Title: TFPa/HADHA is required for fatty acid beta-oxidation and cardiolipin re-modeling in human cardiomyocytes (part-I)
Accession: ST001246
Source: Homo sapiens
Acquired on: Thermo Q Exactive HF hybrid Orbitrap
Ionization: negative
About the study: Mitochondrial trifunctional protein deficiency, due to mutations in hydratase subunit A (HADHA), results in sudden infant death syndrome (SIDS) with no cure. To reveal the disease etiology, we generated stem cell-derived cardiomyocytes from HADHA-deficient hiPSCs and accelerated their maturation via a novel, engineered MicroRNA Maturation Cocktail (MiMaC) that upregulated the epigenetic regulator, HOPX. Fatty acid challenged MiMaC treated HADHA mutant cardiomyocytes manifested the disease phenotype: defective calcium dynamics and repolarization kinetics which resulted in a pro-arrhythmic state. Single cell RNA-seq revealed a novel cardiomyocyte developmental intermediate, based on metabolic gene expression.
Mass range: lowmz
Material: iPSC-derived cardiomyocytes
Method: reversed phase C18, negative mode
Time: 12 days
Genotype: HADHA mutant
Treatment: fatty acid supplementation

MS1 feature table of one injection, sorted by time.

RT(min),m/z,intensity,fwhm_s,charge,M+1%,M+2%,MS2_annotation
4.93,762.530,4.5e6,4,1,52,-,PS 34:0; C40H78NO10P [M-H]-
4.93,594.511,2.4e6,4,1,39,10,
4.97,738.509,9.9e6,5,1,45,-,PE 36:4; C41H74NO8P [M-H]-
4.97,367.358,1.6e6,4,1,24,-,
5.00,749.535,7.8e7,4,1,43,11,PG 34:0; C40H79O10P [M-H]-
5.00,788.546,7.3e7,5,1,48,14,
5.00,842.593,1.5e7,3,1,51,13,
5.00,828.577,2.9e6,3,1,45,13,
5.03,764.525,2.8e7,4,1,46,12,PE 38:5; C43H76NO8P [M-H]-
5.07,775.551,8.1e6,4,1,47,14,PG 36:1; C42H81O10P [M-H]-
5.07,824.582,1.0e7,4,1,49,12,
5.07,746.514,6.3e6,4,1,50,13,
5.07,714.509,3.5e6,5,1,43,11,PE 34:2; C39H74NO8P [M-H]-
5.07,810.567,1.8e6,4,1,53,-,C44H80NO7P [M+HCOO]-
5.11,843.596,4.8e6,4,-,-,-,
5.11,814.561,4.4e6,11,-,-,-,PS 38:2; C44H82NO10P [M-H]-
5.11,429.374,3.5e6,3,1,30,4,
5.11,445.369,3.4e6,3,1,33,6,
5.11,158.974,3.1e6,8,1,4,4,
5.11,828.577,2.4e6,4,-,-,-,
5.11,100.932,2.4e6,5,-,-,-,
5.11,802.562,1.8e6,4,1,45,-,PC 34:2; C42H80NO8P [M+HCOO]-
5.11,134.893,1.6e6,5,-,-,-,
5.11,740.525,7.9e6,5,1,41,11,PE 36:3; C41H76NO8P [M-H]-
5.11,772.530,3.6e6,5,1,48,15,C45H76NO7P [M-H]-
5.11,899.603,1.5e6,3,1,54,18,C49H89O12P [M-H]-
5.15,850.598,3.2e6,5,1,52,-,
5.16,868.609,3.7e6,3,1,51,15,PC 38:4; C46H84NO8P [M+CH3COO]-
5.16,491.360,3.7e6,7,1,34,6,
5.16,377.273,2.1e6,16,1,23,-,
5.17,826.598,3.8e6,3,1,47,10,C46H85NO9P-
5.17,815.565,2.1e6,11,-,-,-,
5.17,800.582,1.6e6,3,1,41,-,C42H80NO7P [M+CH3COO]-
5.25,722.514,2.1e8,4,1,46,11,C41H74NO7P [M-H]-
5.25,915.598,6.8e6,4,1,48,19,PI 40:3; C49H89O13P [M-H]-
5.25,852.613,2.6e6,4,-,-,-,C46H84NO7P [M+CH3COO]-
5.25,180.628,2.4e6,4,2,11,-,
5.26,789.614,1.3e7,4,1,48,12,C41H83N2O6P [M+CH3COO]-
5.26,772.551,3.9e6,5,1,42,-,
5.26,775.597,1.7e6,4,1,50,-,C42H84N2O8P-
5.26,868.608,6.3e6,5,1,61,17,PC 38:4; C46H84NO8P [M+CH3COO]-
5.30,158.974,2.4e6,8,1,2,-,
5.30,748.529,1.6e8,5,1,48,12,C43H76NO7P [M-H]-
5.30,842.587,4.0e6,9,-,-,-,
5.30,187.132,1.6e6,5,2,12,-,
5.32,792.577,4.9e7,4,1,46,12,
5.32,778.561,6.4e6,4,1,48,14,
5.34,473.400,5.7e6,4,1,34,6,C31H53O3-
5.34,840.577,2.1e7,7,1,52,-,
5.38,722.514,1.8e7,3,1,46,-,C41H74NO7P [M-H]-
5.39,698.514,3.0e7,3,1,42,12,C39H74NO7P [M-H]-
5.39,774.545,1.3e7,4,1,53,14,C45H78NO7P [M-H]-
5.39,751.545,3.9e6,4,1,25,-,
5.39,714.509,2.7e6,3,1,50,12,PE 34:2; C39H74NO8P [M-H]-
5.41,818.593,1.8e8,4,1,50,14,
5.41,766.540,7.8e7,3,1,48,13,
5.41,804.577,1.9e7,5,1,52,14,
5.41,724.529,1.6e7,3,1,44,11,C41H76NO7P [M-H]-
5.41,790.540,1.5e7,3,1,46,-,
5.41,740.525,1.1e7,3,1,40,11,PE 36:3; C41H76NO8P [M-H]-
5.41,204.648,2.0e6,4,2,13,-,
5.44,736.530,8.7e6,4,1,49,15,C42H76NO7P [M-H]-
5.45,792.555,2.0e7,4,1,50,15,PE 40:5; C45H80NO8P [M-H]-
5.45,868.608,1.1e7,3,1,52,17,PC 38:4; C46H84NO8P [M+CH3COO]-
5.45,690.508,2.2e6,4,1,44,9,PE 32:0; C37H74NO8P [M-H]-
5.45,854.592,1.7e6,4,1,56,16,PC 38:4; C46H84NO8P [M+HCOO]-
5.46,844.608,2.6e7,5,-,-,-,PC 36:2; C44H84NO8P [M+CH3COO]-
5.46,846.615,4.0e6,5,1,21,-,
5.48,596.526,5.8e7,4,1,40,9,Cer 34:1;O2; C34H67NO3 [M+CH3COO]-
5.48,845.612,1.4e7,5,-,-,-,
5.48,536.504,3.8e6,4,1,39,7,
5.49,582.511,1.9e7,4,1,38,8,C35H68NO5-
5.49,572.482,4.2e6,4,1,39,32,
5.49,830.593,4.0e6,6,1,54,-,PC 36:2; C44H84NO8P [M+HCOO]-
5.50,599.501,2.9e6,4,1,38,11,
5.53,716.525,2.7e7,4,1,42,11,PE 34:1; C39H76NO8P [M-H]-
5.57,158.974,2.7e6,2,-,-,-,
5.57,608.527,1.5e6,4,1,41,7,C37H70NO5-
5.58,622.542,4.4e6,4,1,43,9,
5.58,816.577,2.8e6,7,1,49,-,PS 38:1; C44H84NO10P [M-H]-
5.59,766.540,1.2e8,4,1,48,13,
5.59,842.592,1.5e6,6,1,59,-,PS 40:2; C46H86NO10P [M-H]-
5.60,792.555,5.6e6,4,1,51,14,PE 40:5; C45H80NO8P [M-H]-
5.60,100.932,2.1e6,4,-,-,-,
5.60,776.582,1.5e6,5,1,44,-,PC O-32:1; C40H80NO7P [M+CH3COO]-
5.61,742.541,2.9e7,4,1,47,12,
5.66,803.601,1.7e6,4,-,-,-,
5.69,750.545,9.0e7,4,1,48,12,
5.69,774.545,4.4e6,5,1,53,-,
5.69,802.598,3.6e6,4,-,-,-,
5.69,100.932,2.0e6,4,-,-,-,
5.69,778.599,1.8e6,4,-,-,-,C40H82NO7P [M+CH3COO]-
5.72,724.530,1.0e7,4,1,47,12,
5.72,598.542,1.9e6,4,1,39,13,
5.72,852.613,1.6e6,4,1,51,-,C46H84NO7P [M+CH3COO]-
5.73,870.624,5.0e6,4,1,47,14,PC 38:3; C46H86NO8P [M+CH3COO]-
5.76,776.561,2.2e7,4,1,52,13,C45H80NO7P [M-H]-
5.76,804.614,6.9e6,5,1,47,15,
5.76,790.598,1.9e6,4,-,-,-,
5.78,674.514,4.9e6,4,1,44,12,C37H74NO7P [M-H]-
5.78,141.016,4.7e6,30,-,-,-,
5.82,610.542,3.6e7,3,1,40,9,Cer 35:1;O2; C35H69NO3 [M+CH3COO]-
5.82,596.527,3.0e7,3,1,41,12,Cer 35:1;O2; C35H69NO3 [M+HCOO]-
5.82,550.520,2.6e6,4,1,46,8,
5.82,491.360,2.4e6,8,1,35,9,
5.82,584.526,1.9e6,3,1,37,-,
5.83,613.517,1.1e7,4,1,39,8,
5.83,586.498,7.3e6,4,1,42,33,
5.83,792.556,4.0e6,4,1,46,-,PE 40:5; C45H80NO8P [M-H]-
5.83,700.530,4.3e7,4,1,44,10,C39H76NO7P [M-H]-
5.83,158.974,3.1e6,21,-,-,-,
5.86,768.556,6.4e6,6,1,50,15,PE 38:3; C43H80NO8P [M-H]-
5.88,750.545,1.7e8,4,1,49,13,C43H78NO7P [M-H]-
5.88,187.636,1.7e6,4,2,12,-,
5.89,776.561,1.2e7,3,1,50,15,C45H80NO7P [M-H]-
5.89,100.932,2.3e6,5,-,-,-,
5.91,727.549,5.5e6,8,-,-,-,
5.93,817.645,2.6e6,5,1,47,15,C43H87N2O6P [M+CH3COO]-
5.94,726.545,1.2e7,8,-,-,-,C41H78NO7P [M-H]-
5.96,820.609,1.5e7,4,1,49,13,PC 34:0; C42H84NO8P [M+CH3COO]-
5.96,806.593,3.8e6,4,1,51,11,
6.00,869.676,2.5e6,3,1,55,16,C49H94N2O8P-
6.04,794.572,2.5e7,5,1,49,13,PE 40:4; C45H82NO8P [M-H]-
6.04,846.624,2.1e7,6,1,51,15,PC 36:1; C44H86NO8P [M+CH3COO]-
6.04,768.556,2.6e7,4,1,47,12,PE 38:3; C43H80NO8P [M-H]-
6.04,832.609,4.3e6,6,1,53,13,
6.08,675.521,7.3e6,4,1,46,13,
6.09,661.506,3.7e6,4,1,46,11,
6.09,872.640,2.1e6,6,1,51,19,PC 38:2; C46H88NO8P [M+CH3COO]-
6.11,718.540,8.7e6,4,1,46,11,PE 34:0; C39H78NO8P [M-H]-
6.12,776.561,4.2e6,4,1,50,-,C45H80NO7P [M-H]-
6.15,610.542,2.3e7,4,1,44,9,C37H72NO5-
6.15,600.513,5.0e6,5,1,38,33,
6.15,701.537,4.4e6,5,1,52,12,
6.15,687.521,2.7e6,5,1,48,10,
6.15,624.558,3.5e7,4,1,42,9,C36H71NO3 [M+CH3COO]-
6.15,627.533,6.2e6,5,1,44,9,
6.15,564.536,2.3e6,4,1,38,9,
6.20,744.556,4.8e7,5,1,47,12,
6.20,752.561,2.3e7,6,1,48,13,C43H80NO7P [M-H]-
6.20,608.563,6.2e6,3,1,38,8,C38H74NO4-
6.20,770.571,5.7e6,4,1,45,14,PE 38:2; C43H82NO8P [M-H]-
6.20,594.547,4.0e6,3,1,40,9,
6.21,651.521,5.9e6,4,1,38,10,
6.21,491.360,3.0e6,23,-,-,-,
6.21,637.506,2.7e6,4,1,41,9,
6.21,463.328,2.2e6,25,1,32,-,
6.30,663.521,1.7e6,5,1,46,-,
6.31,778.577,4.0e7,5,1,50,14,C45H81NO7P-
6.31,677.537,2.3e6,5,1,43,13,
6.34,752.561,7.6e6,5,1,50,-,C43H80NO7P [M-H]-
6.42,702.545,6.1e6,4,1,47,-,C39H77NO7P-
6.42,100.932,2.6e6,27,-,-,-,
6.42,781.596,1.5e6,5,1,35,6,
6.48,728.561,1.9e7,5,1,47,11,C41H79NO7P-
6.53,796.587,1.3e7,5,1,47,14,PE 40:3; C45H84NO8P [M-H]-
6.53,804.592,2.2e6,5,1,49,14,C47H84NO7P [M-H]-
6.55,871.692,1.8e7,5,1,54,15,C49H96N2O8P-
6.55,857.677,5.7e6,5,1,53,16,SM 42:2;O2; C47H93N2O6P [M+HCOO]-
6.55,659.526,2.3e6,4,1,46,12,
6.56,754.577,4.1e6,6,1,48,14,C43H82NO7P [M-H]-
6.56,703.553,1.8e6,7,-,-,-,
6.59,845.676,6.8e6,5,1,48,12,
6.59,831.661,2.4e6,5,1,47,13,
6.62,529.463,3.1e7,5,1,38,8,
6.69,627.521,5.3e6,5,1,40,8,
6.69,613.505,1.9e6,4,1,36,12,
6.74,158.974,6.7e6,5,-,-,-,
6.74,100.932,5.1e6,5,-,-,-,
6.74,629.492,1.6e6,4,1,39,33,
6.74,653.537,1.7e7,4,1,43,10,
6.74,679.508,3.3e6,3,1,46,37,
6.74,772.587,3.1e6,4,1,49,13,PE 38:1; C43H84NO8P [M-H]-
6.76,703.553,2.0e7,4,1,48,13,
6.76,689.537,1.0e7,4,1,47,12,
6.76,639.521,6.0e6,5,1,44,10,
6.80,610.578,1.6e6,5,1,49,9,
6.81,780.592,1.5e7,5,1,50,15,C45H84NO7P [M-H]-
6.81,679.552,6.4e6,4,1,47,11,
6.81,844.644,1.8e6,5,-,-,-,
6.82,665.537,3.9e6,4,1,44,11,
6.83,652.589,7.1e6,3,1,44,11,
6.83,638.573,6.7e6,3,1,48,9,
6.83,655.564,3.1e6,4,1,44,10,
6.83,868.689,2.1e6,4,1,61,18,C48H91NO8 [M+CH3COO]-
6.83,845.648,1.7e6,4,1,53,22,
6.84,628.545,2.2e6,5,1,40,30,
6.86,636.594,2.5e6,4,1,46,11,C40H78NO4-
6.87,622.579,2.5e6,4,1,44,9,
6.89,704.621,4.1e6,5,1,47,12,
6.89,690.605,3.6e6,4,1,42,12,C43H80NO5-
6.89,707.596,2.7e6,5,1,43,-,
6.89,527.447,1.8e6,4,1,41,8,C35H59O3-
6.90,680.579,2.6e6,5,-,-,-,
6.92,100.932,2.4e6,3,-,-,-,
6.93,681.580,2.0e6,5,1,56,-,
6.99,367.244,1.7e6,17,1,20,33,
7.06,705.569,1.7e6,5,1,48,-,
7.08,756.592,4.0e6,5,1,50,13,
7.09,100.932,4.1e6,16,-,-,-,
7.23,873.708,8.0e6,5,1,53,17,
7.23,731.584,1.5e6,5,1,49,11,
7.25,859.692,3.8e6,5,1,51,17,SM 42:1;O2; C47H95N2O6P [M+HCOO]-
7.25,705.569,2.6e6,4,1,48,13,
7.25,691.553,1.6e6,4,1,50,13,
7.31,158.974,7.5e6,12,-,-,-,
7.31,127.000,1.6e6,15,-,-,-,
7.35,655.552,4.9e7,4,1,43,10,
7.35,641.537,1.8e7,4,1,43,10,
7.35,631.508,7.5e6,4,1,39,31,
7.35,505.375,4.0e6,6,1,34,7,
7.36,100.932,4.0e6,3,-,-,-,
7.38,491.360,2.9e6,7,1,33,-,
7.38,463.328,1.8e6,7,1,39,-,
7.38,449.313,1.6e6,7,1,31,4,
7.39,100.932,4.5e6,6,-,-,-,
7.39,146.965,1.5e6,8,-,-,-,
7.40,681.568,4.9e6,5,1,41,11,
7.40,667.553,2.3e6,5,1,47,11,
7.45,682.593,8.2e6,5,-,-,-,
7.45,709.611,7.7e6,5,1,48,11,
7.45,684.592,3.1e6,6,1,42,12,
7.45,806.598,2.2e6,5,1,62,19,
7.45,706.636,2.3e7,5,1,47,13,
7.45,127.000,1.8e6,4,-,-,-,
7.46,692.621,1.8e7,5,1,48,13,C43H82NO5-
7.46,646.614,1.9e6,4,1,44,12,C42H80NO3-
7.49,680.621,6.6e6,5,1,50,13,C40H79NO3 [M+CH3COO]-
7.49,666.605,5.6e6,5,1,45,13,C41H80NO5-
7.50,683.595,4.8e6,7,-,-,-,
7.51,100.932,3.5e6,5,-,-,-,
7.52,656.577,3.9e6,4,1,49,36,
7.52,690.641,2.2e6,3,1,46,-,C44H84NO4-
7.52,676.626,2.1e6,4,1,46,12,
7.52,650.610,2.1e6,4,1,41,12,
7.53,664.626,2.2e6,4,1,50,9,C42H82NO4-
7.69,127.000,2.1e6,11,-,-,-,
7.92,158.974,7.4e6,17,-,-,-,
7.92,367.244,1.9e6,25,-,-,-,
7.94,141.016,9.0e6,105,-,-,-,
7.94,100.932,5.6e6,26,-,-,-,
7.99,683.584,2.0e8,4,1,45,11,
7.99,669.568,6.2e7,5,1,47,11,
7.99,659.540,2.3e7,4,1,41,34,
7.99,283.264,1.2e7,5,1,19,2,
7.99,170.896,2.2e6,4,2,13,-,
7.99,506.378,2.0e6,7,-,-,-,
8.00,141.016,9.1e6,2,-,-,-,
8.00,463.328,3.4e6,7,1,30,8,
8.00,100.932,4.8e6,6,-,-,-,
8.00,127.000,2.9e6,19,-,-,-,
8.00,146.965,2.3e6,5,-,-,-,
8.01,100.932,5.9e6,1,-,-,-,
8.01,505.375,5.7e6,7,-,-,-,
8.01,686.558,2.7e6,4,-,-,-,
8.01,115.919,1.6e6,7,-,-,-,
8.01,116.927,1.5e6,9,-,-,-,
8.05,100.932,4.2e6,3,-,-,-,
8.10,710.472,1.8e6,5,2,100,-,
8.10,666.642,1.5e6,2,1,38,9,
8.11,684.611,2.1e6,4,1,53,40,
8.11,711.627,1.9e6,5,1,54,10,
8.11,100.932,2.5e6,4,-,-,-,
8.14,708.652,2.1e7,5,1,47,12,Cer 42:1;O2; C42H83NO3 [M+CH3COO]-
8.14,694.636,1.5e7,5,1,47,12,C43H84NO5-
8.16,678.641,1.7e6,6,1,44,15,
8.18,723.480,1.0e7,5,2,87,-,
8.18,692.657,3.2e6,5,1,49,-,
8.36,100.932,4.2e6,15,-,-,-,
8.36,367.244,1.7e6,13,1,21,-,
8.51,724.488,5.6e6,6,2,88,-,
8.56,491.360,3.4e6,19,1,35,-,
8.56,449.313,1.7e6,19,1,32,10,
8.57,711.615,2.6e6,5,1,43,12,
8.57,100.932,2.4e6,2,-,-,-,
8.70,100.932,4.4e6,13,-,-,-,
8.73,127.000,2.8e6,43,-,-,-,
8.80,863.694,1.6e6,4,1,67,25,
8.83,725.496,2.4e6,7,2,102,-,
9.07,158.974,7.7e6,21,-,-,-,
9.12,141.016,1.0e7,71,-,-,-,
9.27,127.000,3.5e6,34,-,-,-,
9.27,146.965,1.5e6,13,-,-,-,
9.38,367.244,2.1e6,79,-,-,-,
9.61,141.016,1.2e7,33,-,-,-,
9.61,158.974,9.2e6,32,1,3,3,
9.61,127.000,4.1e6,12,-,-,-,
9.66,100.932,5.4e6,67,-,-,-,
9.88,158.974,7.6e6,25,-,-,-,
9.99,100.932,3.0e6,3,-,-,-,
10.06,127.000,4.7e6,24,-,-,-,
10.13,100.932,3.9e6,2,-,-,-,
10.15,146.965,5.0e6,4,-,-,-,
10.15,100.932,5.0e6,3,-,-,-,
10.19,112.984,1.6e6,17,-,-,-,
10.24,112.984,1.6e6,4,-,-,-,
10.25,146.965,2.8e6,3,-,-,-,
10.26,127.000,5.2e6,8,-,-,-,
10.30,112.984,1.8e6,3,-,-,-,
10.34,112.984,1.8e6,5,-,-,-,
10.35,127.000,5.8e6,6,-,-,-,
10.39,100.932,4.2e6,2,-,-,-,
10.46,100.932,3.8e6,4,-,-,-,
10.52,505.375,8.0e6,91,1,35,7,C27H53O8-
10.52,463.328,4.6e6,85,-,-,-,C24H47O8-
10.55,100.932,4.4e6,3,-,-,-,
10.55,112.984,1.7e6,5,-,-,-,
10.59,100.932,4.3e6,2,-,-,-,
10.59,146.965,3.7e6,7,-,-,-,
10.65,100.932,4.1e6,5,-,-,-,
10.65,112.984,2.0e6,5,1,2,-,
10.67,127.000,6.5e6,19,-,-,-,
10.69,141.016,1.6e7,84,-,-,-,
10.69,127.000,7.8e6,5,1,4,-,
10.69,230.049,3.3e6,7,1,7,5,
10.70,112.984,2.5e6,3,-,-,-,
10.71,378.276,3.6e6,95,1,10,4,
10.71,217.002,2.1e6,279,-,-,-,
10.71,358.151,1.6e6,103,1,19,7,
10.91,112.984,1.5e6,10,-,-,-,
10.92,127.000,5.0e6,4,-,-,-,
10.92,146.965,3.4e6,11,-,-,-,
11.00,100.932,5.8e6,19,-,-,-,
11.06,127.000,6.6e6,12,-,-,-,
11.06,112.984,2.1e6,5,-,-,-,
11.16,146.965,3.3e6,6,-,-,-,
11.30,158.974,1.1e7,25,-,-,-,
11.31,367.244,2.0e6,25,1,22,37,
11.35,100.932,7.3e6,25,-,-,-,
11.37,115.919,1.8e6,6,-,-,-,
11.45,146.965,3.0e6,8,-,-,-,
11.53,112.984,1.7e6,3,-,-,-,
11.57,244.064,5.4e6,7,1,8,4,
11.57,112.984,2.0e6,5,1,2,-,
11.58,184.043,2.6e6,7,-,-,-,
11.59,127.000,6.8e6,31,-,-,-,
11.59,230.049,2.8e6,7,-,-,-,
11.62,377.273,1.9e7,147,-,-,-,
11.67,115.919,1.9e6,3,-,-,-,
11.68,127.000,4.9e6,5,-,-,-,
11.68,491.360,2.8e6,24,1,30,7,
11.74,146.965,2.6e6,7,-,-,-,
11.74,115.919,2.2e6,14,-,-,-,
11.84,115.920,1.6e6,3,-,-,-,
11.88,146.965,1.8e6,3,-,-,-,
11.92,146.965,2.0e6,9,-,-,-,
11.99,101.932,1.5e6,3,-,-,-,
12.02,159.975,1.6e6,3,-,-,-,
12.10,391.289,4.4e7,53,1,25,3,
12.10,283.264,1.1e7,50,1,19,-,
12.10,367.244,5.0e6,26,1,21,38,
12.10,159.975,2.2e6,3,-,-,-,
12.10,419.320,2.2e6,43,1,29,-,
12.10,101.932,1.8e6,2,-,-,-,
12.16,115.920,2.5e6,3,-,-,-,
12.18,159.975,1.8e6,3,-,-,-,
12.19,115.919,2.9e6,5,-,-,-,
12.19,101.932,1.6e6,5,-,-,-,
12.21,146.965,3.1e6,25,-,-,-,
12.23,139.006,2.2e6,21,-,-,-,
12.27,255.233,9.1e6,50,1,19,2,
12.27,115.919,3.3e6,3,-,-,-,
12.27,139.006,2.5e6,2,1,4,-,
12.34,1025.965,3.2e6,3,1,69,27,
12.35,101.933,1.6e6,3,-,-,-,
12.38,101.932,1.6e6,3,-,-,-,
12.39,115.919,3.2e6,8,-,-,-,
12.39,159.975,2.3e6,13,-,-,-,
12.42,139.006,2.7e6,12,-,-,-,
12.42,101.932,1.7e6,6,-,-,-,
12.42,293.176,1.6e6,38,-,-,-,C17H25O4-
12.47,159.975,2.3e6,5,-,-,-,
12.50,116.927,1.7e6,6,-,-,-,
12.52,159.975,3.2e6,2,-,-,-,
12.52,156.980,1.5e6,31,-,-,-,
12.53,115.919,5.5e6,5,-,-,-,
12.54,101.933,2.9e6,2,-,-,-,
12.57,115.919,8.2e6,5,-,-,-,
12.57,433.335,7.0e6,27,1,32,-,
12.57,159.975,5.1e6,5,1,12,-,
12.57,139.006,1.7e6,4,-,-,-,
12.58,116.927,2.9e6,5,-,-,-,
12.58,160.973,1.5e6,14,-,-,-,
12.63,288.031,6.7e6,21,-,-,-,
12.63,116.927,3.1e6,5,-,-,-,
12.63,156.980,2.5e6,12,1,3,-,
12.65,158.974,5.1e7,14,1,3,-,
12.65,100.932,3.6e7,14,1,0,1,
12.65,115.919,8.8e6,6,-,-,-,
12.65,287.994,5.1e6,20,-,-,-,
12.65,101.932,4.7e6,12,1,6,-,
12.65,243.953,2.1e6,10,-,-,-,
12.65,258.901,2.0e6,9,-,-,-,
12.65,200.858,1.9e6,9,-,-,-,
12.65,134.893,1.6e6,4,-,-,-,
12.66,159.975,5.5e6,6,-,-,-,
12.67,116.927,2.8e6,5,-,-,-,
12.69,244.064,2.9e6,5,1,9,5,
12.69,184.043,1.5e6,5,1,12,-,
12.69,230.049,1.5e6,3,1,9,-,
